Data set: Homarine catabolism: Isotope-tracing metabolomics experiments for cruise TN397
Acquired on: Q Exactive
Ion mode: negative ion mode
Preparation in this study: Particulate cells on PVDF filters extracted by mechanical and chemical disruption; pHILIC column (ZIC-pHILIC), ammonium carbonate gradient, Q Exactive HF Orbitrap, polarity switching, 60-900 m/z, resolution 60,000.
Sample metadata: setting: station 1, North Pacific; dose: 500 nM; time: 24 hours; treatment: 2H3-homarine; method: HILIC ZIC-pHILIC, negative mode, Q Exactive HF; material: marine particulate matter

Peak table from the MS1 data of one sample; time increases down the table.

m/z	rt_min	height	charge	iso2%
99.925	16.45	4.3e4	-	-
68.024	16.50	5.1e4	-	-
96.019	16.50	5.1e4	-	-
83.032	16.50	3.8e4	-	-
226.894	16.51	4.6e4	-	-
207.953	16.51	4.3e4	-	-
143.107	16.53	1.8e5	-	-
168.077	16.53	5.3e4	-	-
165.041	16.53	5.1e4	-	-
162.030	16.53	4.2e4	-	-
124.051	16.54	4.0e5	-	-
140.046	16.54	1.2e5	-	-
149.054	16.54	5.3e4	-	-
180.077	16.56	6.5e4	-	-
125.071	16.56	5.5e4	-	-
243.100	16.56	5.0e4	-	-
61.222	16.58	4.0e4	-	-
213.074	16.59	8.0e4	-	-
157.012	16.59	7.0e4	-	-
237.124	16.59	4.2e4	-	-
117.928	16.65	1.1e5	-	-
160.070	16.65	4.5e4	-	-
123.067	16.65	4.3e4	-	-
176.057	16.67	4.6e4	-	-
150.959	16.68	5.7e4	-	-
99.055	16.68	4.3e4	-	-
135.038	16.68	4.0e4	-	-
205.073	16.71	8.2e4	-	-
213.089	16.71	7.0e4	-	-
143.035	16.71	6.4e4	-	-
122.071	16.71	5.4e4	-	-
177.041	16.71	4.7e4	-	-
230.105	16.71	4.4e4	-	-
153.030	16.71	4.0e4	-	-
170.046	16.71	4.0e4	-	-
143.107	16.73	1.6e5	-	-
85.003	16.73	5.2e4	-	-
84.044	16.74	5.3e4	-	-
164.065	16.74	3.9e4	-	-
108.056	16.78	1.6e5	-	-
176.046	16.78	4.8e4	-	-
128.009	16.78	4.0e4	-	-
84.019	16.79	1.8e5	-	-
228.070	16.79	7.0e4	-	-
68.024	16.79	6.9e4	-	-
80.024	16.79	5.9e4	-	-
112.051	16.79	5.6e4	-	-
66.017	16.79	4.9e4	-	-
102.019	16.79	4.5e4	-	-
119.035	16.81	5.9e4	-	-
115.006	16.81	5.8e4	-	-
141.030	16.81	5.3e4	-	-
214.080	16.82	8.9e4	-	-
93.020	16.82	5.0e4	-	-
117.020	16.84	1.3e5	-	-
158.047	16.84	1.2e5	-	-
148.062	16.84	6.9e4	-	-
169.051	16.84	6.2e4	-	-
232.084	16.84	5.6e4	-	-
88.039	16.84	5.6e4	-	-
168.077	16.84	5.6e4	-	-
217.073	16.84	5.3e4	-	-
108.045	16.84	5.0e4	-	-
153.030	16.84	4.9e4	-	-
127.014	16.84	4.7e4	-	-
146.046	16.84	4.6e4	-	-
199.073	16.84	4.1e4	-	-
89.980	16.84	4.1e4	-	-
96.044	16.85	5.3e4	-	-
239.106	16.85	4.4e4	-	-
152.917	16.85	4.2e4	-	-
61.043	16.88	4.5e4	-	-
93.000	16.90	5.7e4	-	-
227.058	16.90	5.3e4	-	-
61.115	16.93	2.2e5	-	-
125.071	16.93	6.7e4	-	-
114.055	16.93	4.6e4	-	-
256.947	16.93	4.3e4	-	-
147.056	16.93	4.0e4	-	-
135.038	16.94	4.5e4	-	-
115.075	16.96	3.7e5	-	-
134.072	16.96	1.4e5	-	-
112.051	16.96	5.7e4	-	-
211.074	16.96	4.8e4	-	-
164.065	16.96	4.1e4	-	-
207.953	16.96	4.0e4	-	-
133.051	16.98	4.4e5	-	-
156.056	16.98	9.1e4	-	-
158.072	16.98	8.2e4	-	-
158.035	16.98	6.9e4	-	-
182.057	16.98	5.5e4	-	-
203.057	16.98	4.6e4	-	-
168.041	16.98	4.4e4	-	-
188.094	16.98	4.4e4	-	-
164.939	16.98	4.2e4	-	-
121.059	16.99	6.1e4	-	-
180.077	16.99	6.0e4	-	-
93.028	16.99	5.6e4	-	-
96.019	16.99	5.2e4	-	-
69.016	16.99	5.1e4	-	-
230.105	16.99	4.6e4	-	-
94.004	17.01	1.2e5	-	-
160.062	17.01	1.0e5	-	-
177.041	17.01	4.8e4	-	-
108.032	17.01	4.3e4	-	-
241.085	17.02	4.7e4	-	-
127.014	17.02	4.0e4	-	-
117.928	17.04	2.0e5	-	-
237.124	17.04	4.4e4	-	-
134.894	17.05	1.9e5	-	-
114.933	17.05	8.8e4	-	-
99.925	17.05	8.3e4	-	-
136.891	17.05	6.4e4	-	-
222.930	17.05	5.5e4	-	-
194.906	17.07	1.8e5	-	-
92.959	17.07	8.8e4	-	-
214.080	17.10	8.9e4	-	-
61.043	17.10	5.6e4	-	-
118.926	17.10	4.1e4	-	-
61.004	17.11	9.8e4	-	-
182.057	17.16	4.2e4	-	-
117.020	17.18	8.9e4	-	-
149.962	17.18	5.9e4	-	-
92.013	17.18	4.3e4	-	-
123.030	17.19	5.4e4	-	-
237.124	17.21	4.2e4	-	-
217.073	17.22	4.4e4	-	-
211.074	17.24	4.7e4	-	-
147.056	17.24	4.2e4	-	-
209.009	17.25	3.1e5	-	-
165.019	17.25	1.3e5	-	-
155.036	17.25	5.5e4	-	-
148.062	17.25	5.1e4	-	-
227.058	17.25	4.3e4	-	-
164.939	17.25	4.2e4	-	-
71.013	17.27	7.2e4	-	-
208.950	17.27	6.2e4	-	-
205.160	17.27	5.6e4	-	-
199.062	17.27	4.7e4	-	-
230.105	17.27	4.2e4	-	-
172.051	17.28	4.2e4	-	-
96.044	17.30	7.1e4	-	-
176.057	17.30	5.0e4	-	-
93.019	17.31	7.2e4	-	-
203.094	17.31	6.6e4	-	-
185.046	17.31	3.9e4	-	-
122.035	17.33	4.3e5	-	-
180.077	17.33	6.1e4	-	-
149.962	17.33	5.8e4	-	-
61.043	17.33	4.7e4	-	-
61.027	17.35	1.0e5	-	-
68.024	17.35	6.5e4	-	-
93.000	17.38	6.6e4	-	-
153.066	17.38	4.2e4	-	-
194.906	17.41	1.6e5	-	-
61.027	17.41	8.0e4	-	-
93.020	17.41	4.8e4	-	-
164.939	17.41	4.7e4	-	-
154.061	17.44	7.5e4	-	-
107.037	17.44	6.8e4	-	-
117.928	17.47	1.5e5	-	-
134.894	17.47	1.4e5	-	-
114.933	17.47	7.2e4	-	-
66.017	17.47	4.7e4	-	-
99.925	17.48	6.2e4	-	-
155.045	17.50	4.2e4	-	-
117.020	17.52	1.1e5	-	-
141.030	17.52	6.6e4	-	-
199.062	17.52	6.5e4	-	-
122.071	17.52	6.1e4	-	-
80.024	17.52	5.3e4	-	-
177.078	17.53	1.9e5	-	-
173.046	17.53	1.7e5	-	-
200.058	17.53	6.3e4	-	-
61.037	17.53	6.1e4	-	-
243.100	17.53	5.3e4	-	-
172.051	17.53	5.2e4	-	-
112.051	17.53	4.6e4	-	-
176.082	17.55	6.3e4	-	-
96.019	17.55	6.0e4	-	-
167.057	17.55	5.0e4	-	-
205.160	17.56	5.0e4	-	-
97.972	17.56	4.3e4	-	-
101.060	17.62	2.4e5	-	-
176.046	17.62	7.0e4	-	-
83.032	17.65	4.5e4	-	-
207.953	17.65	4.2e4	-	-
103.014	17.65	4.0e4	-	-
162.030	17.67	5.7e4	-	-
96.019	17.67	5.3e4	-	-
222.930	17.67	5.1e4	-	-
61.043	17.67	4.8e4	-	-
143.107	17.68	1.8e5	-	-
112.936	17.68	1.2e5	-	-
256.947	17.70	5.0e4	-	-
136.891	17.72	6.3e4	-	-
84.044	17.72	5.3e4	-	-
138.019	17.75	9.1e4	-	-
119.024	17.78	2.4e5	-	-
144.056	17.78	2.1e5	-	-
